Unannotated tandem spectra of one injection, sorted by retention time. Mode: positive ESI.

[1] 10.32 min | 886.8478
strong (>30%): 587.5019 589.5177 599.5023 601.5175
medium (5-30%): 591.5314 613.5149 869.7574
weak (<5%): 263.2358 563.5032 575.5027 603.5298 615.5310 851.7477 868.8435

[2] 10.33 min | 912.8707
strong (>30%): 599.5006 615.5350 632.6340 895.7780 912.8684
medium (5-30%): 567.5266 587.5004 589.5194 601.5187 603.5306 613.5181 617.5502 625.5212 627.5322 630.6199 648.6295 650.6404 827.7008 854.7308 894.8625
weak (<5%): 563.5092 564.5078 565.5074 566.5226 612.6062 639.5338 877.7642 909.9050

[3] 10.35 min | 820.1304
strong (>30%): 369.3479
medium (5-30%): 145.1010 161.1355
weak (<5%): 123.1187

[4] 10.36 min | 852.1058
strong (>30%): 551.4937 552.5004 553.5079 554.5101 576.5054 577.5086 578.5123 579.5247
medium (5-30%): 549.4839 550.4894 575.5010 580.5264 605.5392 606.5430 834.7495
weak (<5%): 604.5357 849.0916

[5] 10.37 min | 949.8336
strong (>30%): 603.5301 604.5323 628.5371 932.7784
medium (5-30%): 145.0979 311.2354 341.3032 342.3056 576.5045 601.5082 602.5183 627.5266 647.4885 647.5165 648.5009 649.5151 650.5188 651.5332 652.5352 880.7417 931.8914 946.8015 946.8367
weak (<5%): 203.1800 293.2300 294.2253 339.2848 626.5259

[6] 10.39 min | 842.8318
strong (>30%): 842.8312
medium (5-30%): 236.2369 264.2679 586.5957 614.6215
weak (<5%): 145.0985 184.0707 250.2554 264.2915 364.3566 520.5009 560.4776 599.4926 600.5119 614.6562 840.1304

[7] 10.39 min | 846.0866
strong (>30%): 236.2361 237.2413 264.2766 546.4809 588.6053 589.6143 589.6400
medium (5-30%): 265.2704 828.8044

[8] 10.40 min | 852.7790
strong (>30%): 554.5112 577.5155 579.5210 852.7817
medium (5-30%): 184.0694 550.4907 551.4887 552.4966 576.5145 578.5121 578.5353 580.5228 581.5262 817.6663
weak (<5%): 551.5179 553.4993 553.5157 555.5104

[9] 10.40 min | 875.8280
strong (>30%): 575.5001 576.5034 577.5149 578.5182 601.5156 602.5195 858.7599
medium (5-30%): 263.2365 603.5336 604.5334 840.7488 873.0122
weak (<5%): 239.2361 245.2257 264.2397 265.2519 313.2733 339.2883 574.4882

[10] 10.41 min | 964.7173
strong (>30%): 879.7420 964.7201
medium (5-30%): 635.6561 906.7580 929.7613
weak (<5%): 619.5537 636.6583 653.6644 946.8917 961.6724

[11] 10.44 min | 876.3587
strong (>30%): 575.5020 576.5047 577.5183 578.5215 601.5177 602.5207
medium (5-30%): 603.5266 604.5364 840.7589 858.7631
weak (<5%): 263.2344 265.2534 339.2904 340.2917 574.4907 579.5273 580.5393 874.7745

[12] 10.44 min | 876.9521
strong (>30%): 576.5054 577.5105 578.5207 579.5244 602.5216 603.5250
medium (5-30%): 575.5005 601.5171 604.5366 605.5385 859.7639
weak (<5%): 263.2355 264.2404 265.2505 313.2731 339.2892 340.2916 574.4891 580.5349 581.5389 841.7495 874.0110

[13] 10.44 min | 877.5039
strong (>30%): 576.5046 577.5089 578.5185 579.5243 602.5177 603.5242
medium (5-30%): 313.2733 574.4796 574.4990 575.4979 576.5558 601.5190 604.5353 605.5408 859.7625 874.0106
weak (<5%): 123.1226 137.1339 240.2405 263.2398 265.2585 340.2925 575.6816 600.6038 605.8472 607.5609 858.8428 860.7807

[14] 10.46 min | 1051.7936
strong (>30%): 195.0360 1051.7858
medium (5-30%): 168.9828 893.7568
weak (<5%): 116.9677 601.5322 991.6727 1016.8327

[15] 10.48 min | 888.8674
strong (>30%): 589.5178 591.5323 601.5174 603.5328
medium (5-30%): 575.5023 615.5336 871.7740
weak (<5%): 263.2368 265.2523 339.2895 577.5156 587.5024 587.6542 617.5488 853.7627 885.9772

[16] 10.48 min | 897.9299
strong (>30%): 894.7516
medium (5-30%): 264.2673 598.4985 612.5071 615.5356 616.6283
weak (<5%): 266.2792 552.4998 576.5076 590.5198 591.5264 592.5291 599.5042 600.5048 601.5105 602.5160 613.5101 891.9121

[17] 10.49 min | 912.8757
strong (>30%): 591.5325 894.8602 905.7562
medium (5-30%): 203.1795 264.2675 287.2354 565.5182 593.5492 599.4988 611.5054 613.5175 614.6274 615.5309 625.5182 627.5355 630.6153 632.6296 639.5307 895.7732
weak (<5%): 269.2260 327.2895 339.2896 341.3049 577.5123 579.5281 601.5170 617.5441 650.6416

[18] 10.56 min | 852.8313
strong (>30%): 552.5062 553.5100 578.5225 579.5255
medium (5-30%): 551.5014 577.5184
weak (<5%): 550.4901 581.5423 607.5589 835.7670

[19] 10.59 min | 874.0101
strong (>30%): 264.2697 265.2747 573.4822 575.5064 576.5048 591.5007 599.5024 600.5038 617.6354 856.7397
medium (5-30%): 266.2623 266.2752 394.3912 574.4855 574.5109 575.5285 577.5154 600.5359 600.5523 602.5333 603.5240 603.5526 615.6341 616.6470 617.5475 855.7570 856.7737 871.0723

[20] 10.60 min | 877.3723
strong (>30%): 577.5189 603.5343
medium (5-30%): 575.5032 579.5336
weak (<5%): 265.2527 578.5231 605.5482 859.7727

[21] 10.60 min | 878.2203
strong (>30%): 577.5182 578.5219 603.5340 604.5378
medium (5-30%): 575.5028 576.5063 579.5331 580.5374
weak (<5%): 265.2520 606.5531 860.7780

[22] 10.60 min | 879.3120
strong (>30%): 577.5150 578.5208 579.5245 604.5371 605.5408
medium (5-30%): 576.5048 580.5369 581.5406 603.5334
weak (<5%): 265.2504 266.2546 575.5035 606.5505 607.5530 861.7751 877.8060

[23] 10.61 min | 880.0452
strong (>30%): 578.5209 579.5250 580.5287 604.5378 605.5408 606.5443
medium (5-30%): 576.5056 577.5139 581.5399 582.5427 603.5320 862.7841
weak (<5%): 607.5560 608.5608 877.0200

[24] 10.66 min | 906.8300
strong (>30%): 906.8322
medium (5-30%): 603.5246 604.5339 605.5384 606.5446 607.5512 608.5579
weak (<5%): 264.2405 265.2541 341.3090 575.5013 576.5033 577.5127 578.5232 602.5197 609.5600 609.5809 631.5598 632.5652 633.5685 633.5865 634.5781 635.5739 889.8080 903.9059 903.9775

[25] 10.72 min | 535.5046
strong (>30%): 535.5085
weak (<5%): 57.0749 264.2784

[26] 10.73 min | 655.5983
strong (>30%): 655.5967
medium (5-30%): 287.2550 369.3506
weak (<5%): 85.1056 175.1465 195.0382 203.1847 370.3582

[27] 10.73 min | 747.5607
strong (>30%): 369.3528 747.5621
medium (5-30%): 161.1306 319.1982 379.2167 697.5926
weak (<5%): 159.1281 233.2222 369.3818 379.2347

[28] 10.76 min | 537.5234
strong (>30%): 537.5185
medium (5-30%): 71.0928 416.0466
weak (<5%): 57.0737 83.0878 85.1031 504.1007

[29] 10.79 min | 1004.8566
strong (>30%): 1004.8560
medium (5-30%): 606.5531 659.5917 659.6150 944.8300 959.8167 987.8211
weak (<5%): 118.0911 184.0752 577.5299 579.5291 605.5317 605.5591 647.5052 649.5168 685.6071 700.5867 705.5594 705.5788 810.6111 909.8112 944.7880 959.7686 959.8036 963.8042 969.8102

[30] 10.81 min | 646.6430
strong (>30%): 264.2670 646.6425
weak (<5%): 628.6246

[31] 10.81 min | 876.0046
strong (>30%): 575.5018 576.5065 577.5195 578.5190 601.5151 602.5212
medium (5-30%): 588.5388 603.5317 604.5341 857.7047 857.7306 858.7662
weak (<5%): 263.2361 591.5412 815.6764 840.7449 873.0269

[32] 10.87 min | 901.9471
strong (>30%): 601.5211 602.5192 603.5416 604.5327
medium (5-30%): 600.5054 604.5712 628.5385 884.7770
weak (<5%): 263.2435 264.2446 265.2603 549.4837 563.4984 576.4944 619.5483 619.5685 630.5620 656.5675 841.7055 866.7488 866.8090 898.9915

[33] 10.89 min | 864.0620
strong (>30%): 563.5370 564.5425 589.5552 590.5588
medium (5-30%): 577.5168 578.5204 604.5399 846.7971
weak (<5%): 562.5230 592.5778

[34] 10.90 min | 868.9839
strong (>30%): 580.5371 581.5402
medium (5-30%): 579.5329

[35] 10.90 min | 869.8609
strong (>30%): 580.5360 581.5399 582.5439
medium (5-30%): 579.5358

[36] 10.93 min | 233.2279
strong (>30%): 233.2270
medium (5-30%): 81.0750 109.0983 121.0992 149.1305
weak (<5%): 107.0855

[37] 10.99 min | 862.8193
strong (>30%): 563.5345 565.5552 589.5535 862.8118
medium (5-30%): 561.5179 563.4988 575.4999 577.5162 591.5692 603.5327 845.7855
weak (<5%): 561.5331 605.5477 617.5571 617.5811 645.6190 780.5548

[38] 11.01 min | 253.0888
strong (>30%): 59.0644 116.9688 195.0359
medium (5-30%): 134.9782 253.0908
weak (<5%): 88.9388 114.9518 152.9894

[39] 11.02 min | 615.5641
strong (>30%): 615.5642
medium (5-30%): 295.0588
weak (<5%): 83.0873

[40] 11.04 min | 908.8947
strong (>30%): 606.5516 607.5581 608.5673 609.5693
medium (5-30%): 578.5226 579.5305 605.5481 634.5827 635.5919
weak (<5%): 581.5410 633.5773 637.6002

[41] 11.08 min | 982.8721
strong (>30%): 982.8731
medium (5-30%): 601.5187 683.5930 685.6114
weak (<5%): 184.0751 285.2154 313.2619 573.4908 576.5020 597.4868 602.5223 603.5373 604.5573 625.5217 635.5933 661.6121 663.6245 685.6564 709.6045 711.6301 900.8201 922.5029 922.5565 922.6189 947.8606 965.8279 965.8720

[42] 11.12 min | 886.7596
strong (>30%): 886.7667
medium (5-30%): 165.0904 429.3737
weak (<5%): 205.1259 429.3467 457.3733 458.4012 599.5074 601.5054 630.5573 803.4985 804.5501 805.1127

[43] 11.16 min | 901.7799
strong (>30%): 901.7849
medium (5-30%): 165.0909 472.4133 473.4182
weak (<5%): 166.0931 429.3681 430.3747 599.5001 601.5173 602.5220 603.5389 604.5364 604.5689 884.7762 898.9477

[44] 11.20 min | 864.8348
strong (>30%): 565.5522 591.5685
medium (5-30%): 262.2513 563.5359 577.5095 584.5834 593.5809 647.6332 846.9988 847.7779 847.8180
weak (<5%): 549.4836 563.4935 577.5666 589.6777 590.5206 591.5125 619.6010 623.4780 647.6166 647.6559 806.5377

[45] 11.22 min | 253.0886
strong (>30%): 59.0640 116.9687 195.0359
medium (5-30%): 134.9788 253.0903
weak (<5%): 88.9382 114.9537 152.9894

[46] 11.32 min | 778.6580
strong (>30%): 473.3279 743.6191 778.6544
medium (5-30%): 193.0197 221.0485 237.0438 489.3308 725.6057 761.6345
weak (<5%): 209.0109 461.2925 595.4675 713.5598 725.6318 731.5928

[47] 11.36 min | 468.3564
strong (>30%): 425.3393 468.3581
medium (5-30%): 188.0486 195.0394 196.0424 202.0585 385.9755 408.2667 425.3648 427.0070
weak (<5%): 159.0393 189.0458

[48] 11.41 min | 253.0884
strong (>30%): 59.0643 116.9687 195.0359
medium (5-30%): 134.9786 253.0901
weak (<5%): 88.9384 114.9531 152.9892

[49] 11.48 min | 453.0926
strong (>30%): 217.0179 259.0649
medium (5-30%): 453.0931

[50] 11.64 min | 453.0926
strong (>30%): 217.0173 259.0639
medium (5-30%): 453.0980

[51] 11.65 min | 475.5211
strong (>30%): 475.5216
medium (5-30%): 57.0724 69.0713 71.0912 83.0886 97.1013 111.1148 139.1521 232.9779 237.0802 238.0836
weak (<5%): 55.0555 57.0758 125.1292 181.1938 195.0348 217.0181

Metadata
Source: Homo sapiens
Sample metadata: method: QTOF positive mode; material: plasma
Dataset: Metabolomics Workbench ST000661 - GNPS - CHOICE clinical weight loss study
